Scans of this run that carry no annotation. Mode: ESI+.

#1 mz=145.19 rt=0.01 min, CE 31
127.09 52
103.19 5
99.12 4
86.15 7
85.14 100

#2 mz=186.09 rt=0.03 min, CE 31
170.09 100
169.08 56
168.31 43
167.10 62
157.07 17
142.87 23
139.11 15
123.12 13
120.14 13
110.10 41

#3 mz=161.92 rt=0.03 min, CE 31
145.08 37
144.03 100
143.03 41
133.08 12
132.08 20
130.04 14
119.11 32
117.04 18
116.10 12
87.23 13

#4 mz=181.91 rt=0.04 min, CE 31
164.06 24
163.27 14
162.02 3
154.12 9
153.09 4
138.16 11
136.20 5
135.13 42
134.13 100
133.16 47

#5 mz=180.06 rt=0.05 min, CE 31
163.16 100
162.04 36
161.10 14
152.07 31
151.08 12
138.17 19
135.12 19
134.14 63
133.18 54
132.24 7

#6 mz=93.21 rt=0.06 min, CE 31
75.13 100
57.14 11

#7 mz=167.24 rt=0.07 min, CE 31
150.07 26
149.09 100
140.09 14
139.09 47
138.16 17
125.17 15
123.10 22
121.20 88
120.12 25
107.13 16

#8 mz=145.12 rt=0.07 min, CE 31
127.06 52
103.20 5
99.08 5
86.20 6
85.14 100

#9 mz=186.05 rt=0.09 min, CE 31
170.00 100
169.13 57
168.26 42
167.09 66
157.07 16
142.96 20
139.14 15
123.13 13
120.09 15
110.09 51

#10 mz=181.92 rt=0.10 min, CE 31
164.01 28
163.07 11
162.13 4
154.06 12
153.00 5
138.16 12
136.23 6
135.13 44
134.16 100
133.18 53

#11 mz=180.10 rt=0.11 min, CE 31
163.07 100
162.04 39
161.21 14
152.20 30
151.05 9
138.26 22
137.42 7
135.22 23
134.14 82
133.12 64

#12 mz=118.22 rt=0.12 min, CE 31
118.18 13
101.18 16
100.12 50
99.31 12
91.19 5
90.16 16
75.11 7
72.16 100
59.15 7
58.25 7

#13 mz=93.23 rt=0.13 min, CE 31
75.18 100
57.26 8

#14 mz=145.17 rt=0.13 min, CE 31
127.05 52
103.21 4
99.09 5
86.14 6
85.17 100

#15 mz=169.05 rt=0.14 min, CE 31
152.19 6
151.10 100
150.38 20
141.15 52
140.21 6
125.12 3
123.14 16
122.19 5
109.13 9
107.15 9

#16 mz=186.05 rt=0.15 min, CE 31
169.99 100
169.05 52
168.21 29
167.07 59
157.16 16
142.93 18
139.14 14
120.08 12
110.11 39
104.10 12

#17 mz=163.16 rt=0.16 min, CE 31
145.97 23
145.09 16
134.03 11
132.03 19
131.10 7
117.10 17
107.10 100
105.14 6
101.16 7
89.17 30

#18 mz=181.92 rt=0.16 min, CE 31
165.11 4
164.04 28
163.16 14
154.15 10
153.11 4
138.15 11
136.18 7
135.11 46
134.15 100
133.15 50

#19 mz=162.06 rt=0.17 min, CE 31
145.03 61
144.05 100
143.08 37
134.11 15
133.11 15
131.80 31
119.15 26
117.14 21
116.13 21
105.09 19

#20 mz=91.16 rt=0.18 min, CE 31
75.15 3
74.22 1
73.19 100
72.57 3
63.18 2

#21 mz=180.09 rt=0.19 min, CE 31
164.34 5
163.14 100
162.12 48
161.15 13
152.09 31
151.04 12
138.19 18
135.15 11
134.14 62
133.14 56

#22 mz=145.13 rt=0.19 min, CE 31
127.07 54
103.20 5
99.16 5
86.20 7
85.14 100

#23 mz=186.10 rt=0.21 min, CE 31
170.01 100
169.12 58
168.25 37
167.04 59
157.10 17
142.91 20
139.14 15
123.24 13
120.11 11
110.13 41

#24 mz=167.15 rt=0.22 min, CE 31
150.14 24
149.07 96
148.30 21
139.17 51
138.11 25
125.06 18
123.12 19
121.19 100
120.20 36
107.23 16

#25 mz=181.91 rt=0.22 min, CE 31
165.10 5
164.01 28
163.09 12
154.08 11
153.14 3
138.16 11
136.20 6
135.12 40
134.16 100
133.14 47

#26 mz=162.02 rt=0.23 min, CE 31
145.08 60
144.03 100
143.11 47
133.15 18
132.01 25
119.09 35
117.14 18
116.09 15
105.02 19
87.18 16

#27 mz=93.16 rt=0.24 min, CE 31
75.06 100
57.15 9

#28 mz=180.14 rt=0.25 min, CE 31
163.06 100
162.05 36
160.99 12
152.15 23
151.03 9
138.26 21
135.18 22
134.11 82
133.11 57
132.06 5

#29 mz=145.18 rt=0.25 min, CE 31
127.08 54
103.19 6
99.13 4
86.13 6
85.13 100

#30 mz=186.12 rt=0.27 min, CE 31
170.11 100
169.05 59
168.21 32
167.09 52
157.06 21
143.09 14
139.15 12
123.23 14
120.11 12
110.09 50

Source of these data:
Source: Rattus norvegicus
Acquired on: Thermo Q Exactive Orbitrap
Run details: material: brain tissue; method: positive mode, reversed phase C18-PFP; chromatography: Reversed phase; ACE Excel 2 C18-PFP (100 x 2.1mm, 2um)
Title: Cocaine administration and withdrawal
